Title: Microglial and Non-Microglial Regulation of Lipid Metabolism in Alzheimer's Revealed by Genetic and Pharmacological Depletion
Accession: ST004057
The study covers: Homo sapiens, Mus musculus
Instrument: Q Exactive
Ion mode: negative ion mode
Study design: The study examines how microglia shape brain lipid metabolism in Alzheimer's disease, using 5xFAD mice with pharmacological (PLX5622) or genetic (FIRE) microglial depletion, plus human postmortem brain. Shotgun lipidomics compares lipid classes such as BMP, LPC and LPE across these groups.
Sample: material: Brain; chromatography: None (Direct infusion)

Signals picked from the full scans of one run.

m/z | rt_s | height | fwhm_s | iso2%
858.654 | 110 | 5.4e4 | 10 | -
855.520 | 110 | 5.3e4 | 4 | -
752.555 | 111 | 5.3e4 | 5 | -
680.507 | 111 | 4.6e4 | 5 | -
820.602 | 111 | 5.6e4 | 8 | -
845.606 | 111 | 4.7e4 | 7 | -
809.587 | 111 | 4.6e4 | 5 | -
575.945 | 111 | 4.3e4 | 6 | -
895.484 | 113 | 5.0e4 | 6 | -
802.955 | 113 | 5.1e4 | 4 | -
893.617 | 114 | 4.4e4 | 6 | -
921.612 | 115 | 5.2e4 | 15 | -
581.431 | 115 | 4.6e4 | 3 | -
783.529 | 116 | 5.3e4 | 9 | -
594.960 | 116 | 4.0e4 | 7 | -
830.624 | 117 | 5.5e4 | 9 | -
800.561 | 117 | 4.5e4 | 10 | -
552.955 | 117 | 5.4e4 | 10 | -
593.448 | 117 | 4.5e4 | 8 | -
760.582 | 118 | 4.6e4 | 4 | -
626.525 | 118 | 5.5e4 | 5 | -
680.507 | 118 | 5.3e4 | 4 | -
527.369 | 119 | 5.3e4 | 7 | -
861.545 | 119 | 4.6e4 | 2 | -
851.609 | 120 | 4.6e4 | 6 | -
884.444 | 120 | 4.3e4 | 3 | -
751.425 | 120 | 5.1e4 | 6 | -
754.512 | 120 | 4.9e4 | 11 | -
693.441 | 120 | 4.8e4 | 4 | -
785.486 | 121 | 4.7e4 | 7 | -
946.577 | 121 | 4.2e4 | 3 | -
545.318 | 121 | 5.6e4 | 18 | -
510.455 | 121 | 5.2e4 | 7 | -
672.877 | 121 | 4.7e4 | 5 | -
845.606 | 121 | 4.1e4 | 4 | -
824.527 | 122 | 4.1e4 | 4 | -
680.571 | 122 | 5.4e4 | 7 | -
988.924 | 123 | 5.3e4 | 13 | -
571.395 | 123 | 4.8e4 | 4 | -
702.541 | 123 | 4.6e4 | 6 | -
794.504 | 124 | 4.7e4 | 4 | -
655.504 | 124 | 4.1e4 | 4 | -
851.493 | 125 | 5.7e4 | 6 | -
843.626 | 126 | 5.6e4 | 18 | -
820.639 | 126 | 5.4e4 | 4 | -
590.497 | 126 | 4.9e4 | 6 | -
866.500 | 126 | 4.4e4 | 3 | -
734.530 | 126 | 5.3e4 | 14 | -
889.668 | 128 | 4.6e4 | 4 | -
670.939 | 128 | 4.5e4 | 6 | -
738.942 | 129 | 4.7e4 | 8 | -
754.549 | 130 | 5.4e4 | 5 | -
765.536 | 130 | 5.4e4 | 5 | -
800.562 | 130 | 5.1e4 | 7 | -
746.555 | 131 | 5.7e4 | 4 | -
866.514 | 131 | 4.5e4 | 3 | -
579.445 | 131 | 5.1e4 | 5 | -
588.473 | 132 | 5.0e4 | 8 | -
500.325 | 132 | 4.6e4 | 5 | -
693.441 | 132 | 5.4e4 | 15 | -
656.572 | 132 | 5.1e4 | 20 | -
543.451 | 132 | 5.0e4 | 4 | -
867.517 | 132 | 4.8e4 | 5 | -
552.955 | 132 | 4.5e4 | 9 | -
752.845 | 133 | 4.9e4 | 6 | -
724.429 | 133 | 4.9e4 | 6 | -
858.655 | 133 | 4.7e4 | 5 | -
776.477 | 133 | 4.9e4 | 4 | -
910.460 | 133 | 4.8e4 | 4 | -
855.519 | 133 | 4.7e4 | 3 | -
501.963 | 135 | 4.6e4 | 5 | -
703.473 | 135 | 4.6e4 | 4 | -
527.368 | 136 | 5.3e4 | 13 | -
984.934 | 136 | 5.0e4 | 7 | -
560.452 | 137 | 5.5e4 | 13 | -
818.579 | 137 | 4.7e4 | 9 | -
758.566 | 137 | 5.0e4 | 3 | -
903.601 | 137 | 4.8e4 | 4 | -
807.674 | 137 | 4.5e4 | 4 | -
823.539 | 138 | 5.4e4 | 7 | -
655.504 | 138 | 5.6e4 | 8 | -
809.933 | 138 | 5.6e4 | 3 | -
685.587 | 138 | 5.5e4 | 16 | -
702.541 | 138 | 5.2e4 | 17 | -
783.529 | 138 | 4.7e4 | 5 | -
610.448 | 139 | 4.7e4 | 6 | -
912.456 | 140 | 5.6e4 | 6 | -
814.719 | 140 | 5.5e4 | 13 | -
504.954 | 141 | 4.6e4 | 6 | -
826.431 | 142 | 5.4e4 | 6 | -
921.612 | 142 | 5.2e4 | 3 | -
858.655 | 142 | 4.8e4 | 4 | -
823.540 | 142 | 4.4e4 | 4 | -
783.567 | 142 | 4.3e4 | 4 | -
886.504 | 142 | 5.7e4 | 7 | -
542.967 | 142 | 3.7e4 | 4 | -
786.927 | 143 | 5.7e4 | 17 | -
903.601 | 143 | 4.6e4 | 4 | -
855.519 | 144 | 5.3e4 | 12 | -
606.886 | 144 | 5.1e4 | 8 | -
